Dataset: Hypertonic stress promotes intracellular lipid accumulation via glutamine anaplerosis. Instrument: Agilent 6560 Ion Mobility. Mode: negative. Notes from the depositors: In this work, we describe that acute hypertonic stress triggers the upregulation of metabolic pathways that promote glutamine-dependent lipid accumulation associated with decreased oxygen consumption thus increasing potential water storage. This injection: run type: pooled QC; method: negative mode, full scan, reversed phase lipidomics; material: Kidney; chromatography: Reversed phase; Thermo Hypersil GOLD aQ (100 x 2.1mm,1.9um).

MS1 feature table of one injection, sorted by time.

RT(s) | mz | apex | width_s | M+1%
434 | 337.010 | 8.3e3 | 53 | -
434 | 283.000 | 7.8e3 | 13 | -
435 | 638.577 | 9.0e3 | 7 | -
436 | 276.997 | 8.2e3 | 6 | -
437 | 415.286 | 7.8e3 | 10 | -
438 | 394.333 | 1.0e4 | 8 | -
438 | 551.467 | 9.8e3 | 23 | -
438 | 723.043 | 8.3e3 | 10 | -
439 | 411.347 | 9.4e3 | 31 | -
439 | 367.009 | 9.2e3 | 142 | -
439 | 477.343 | 8.1e3 | 5 | -
439 | 453.394 | 9.7e3 | 28 | -
439 | 397.332 | 9.4e3 | 27 | -
439 | 385.012 | 8.3e3 | 72 | -
439 | 421.017 | 8.2e3 | 9 | -
439 | 509.421 | 8.1e3 | 30 | -
439 | 298.995 | 7.9e3 | 14 | -
441 | 453.015 | 8.8e3 | 106 | -
441 | 879.053 | 8.2e3 | 105 | -
441 | 395.017 | 8.0e3 | 7 | -
441 | 293.249 | 7.9e3 | 6 | -
441 | 315.009 | 7.8e3 | 18 | -
442 | 475.020 | 8.6e3 | 171 | -
442 | 347.008 | 8.2e3 | 60 | -
444 | 281.003 | 1.1e4 | 13 | -
445 | 691.605 | 1.4e4 | 6 | -
445 | 241.004 | 8.3e3 | 6 | -
445 | 501.025 | 8.3e3 | 9 | -
445 | 267.003 | 8.3e3 | 32 | -
445 | 295.007 | 8.2e3 | 13 | -
446 | 483.012 | 1.0e4 | 5 | -
446 | 447.022 | 1.0e4 | 35 | -
446 | 377.010 | 8.8e3 | 106 | -
446 | 421.010 | 8.5e3 | 9 | -
447 | 581.023 | 8.6e3 | 10 | -
448 | 245.002 | 8.0e3 | 11 | -
449 | 431.227 | 1.2e4 | 27 | -
449 | 231.087 | 1.1e4 | 26 | -
449 | 573.028 | 9.8e3 | 208 | -
449 | 439.014 | 9.4e3 | 35 | -
449 | 242.992 | 9.2e3 | 20 | -
449 | 489.019 | 8.3e3 | 76 | -
449 | 825.050 | 7.9e3 | 154 | -
450 | 155.071 | 1.3e4 | 14 | -
450 | 619.031 | 1.1e4 | 303 | -
450 | 185.082 | 1.1e4 | 29 | -
450 | 727.039 | 9.3e3 | 253 | -
450 | 575.029 | 9.3e3 | 152 | -
450 | 447.222 | 8.7e3 | 27 | -
450 | 505.264 | 8.7e3 | 20 | -
450 | 199.002 | 8.6e3 | 46 | -
451 | 165.019 | 2.5e4 | 11 | -
451 | 265.148 | 1.7e4 | 8 | -
451 | 299.259 | 1.5e4 | 9 | -
451 | 297.153 | 1.5e4 | 11 | -
451 | 489.273 | 1.5e4 | 23 | -
451 | 788.544 | 1.4e4 | 171 | 57
451 | 994.588 | 1.4e4 | 7 | 68
451 | 373.186 | 1.3e4 | 13 | -
451 | 339.200 | 1.3e4 | 9 | -
451 | 387.201 | 1.2e4 | 23 | -
451 | 666.510 | 1.2e4 | 12 | 63
451 | 357.190 | 1.1e4 | 23 | -
451 | 345.155 | 1.1e4 | 14 | -
451 | 287.117 | 1.1e4 | 24 | -
451 | 139.007 | 1.1e4 | 25 | -
451 | 299.149 | 9.7e3 | 31 | -
451 | 471.016 | 9.5e3 | 98 | -
451 | 481.425 | 9.4e3 | 39 | -
451 | 111.045 | 9.1e3 | 32 | -
451 | 439.379 | 9.1e3 | 25 | -
451 | 461.237 | 9.0e3 | 28 | -
451 | 639.035 | 9.0e3 | 163 | -
451 | 457.017 | 8.7e3 | 163 | -
451 | 341.185 | 8.7e3 | 12 | -
451 | 315.144 | 8.6e3 | 29 | -
451 | 297.005 | 8.5e3 | 19 | -
451 | 245.103 | 8.4e3 | 28 | -
451 | 497.421 | 8.4e3 | 18 | -
451 | 429.212 | 8.4e3 | 21 | -
451 | 833.050 | 8.2e3 | 122 | -
451 | 389.181 | 8.2e3 | 7 | -
451 | 491.282 | 8.1e3 | 22 | -
451 | 299.186 | 7.9e3 | 32 | -
451 | 443.226 | 7.7e3 | 4 | -
452 | 551.380 | 1.4e4 | 8 | -
452 | 459.229 | 1.4e4 | 24 | -
452 | 329.160 | 1.2e4 | 13 | -
452 | 463.018 | 1.1e4 | 322 | -
452 | 469.020 | 1.1e4 | 106 | -
452 | 415.232 | 1.0e4 | 28 | -
452 | 447.019 | 1.0e4 | 142 | -
452 | 403.197 | 1.0e4 | 13 | -
452 | 1094.930 | 9.5e3 | 98 | -
452 | 555.025 | 9.4e3 | 87 | -
452 | 127.040 | 9.4e3 | 29 | -
452 | 381.175 | 9.3e3 | 7 | -
452 | 389.011 | 9.2e3 | 55 | -
452 | 317.160 | 9.1e3 | 33 | -
452 | 445.243 | 8.9e3 | 26 | -
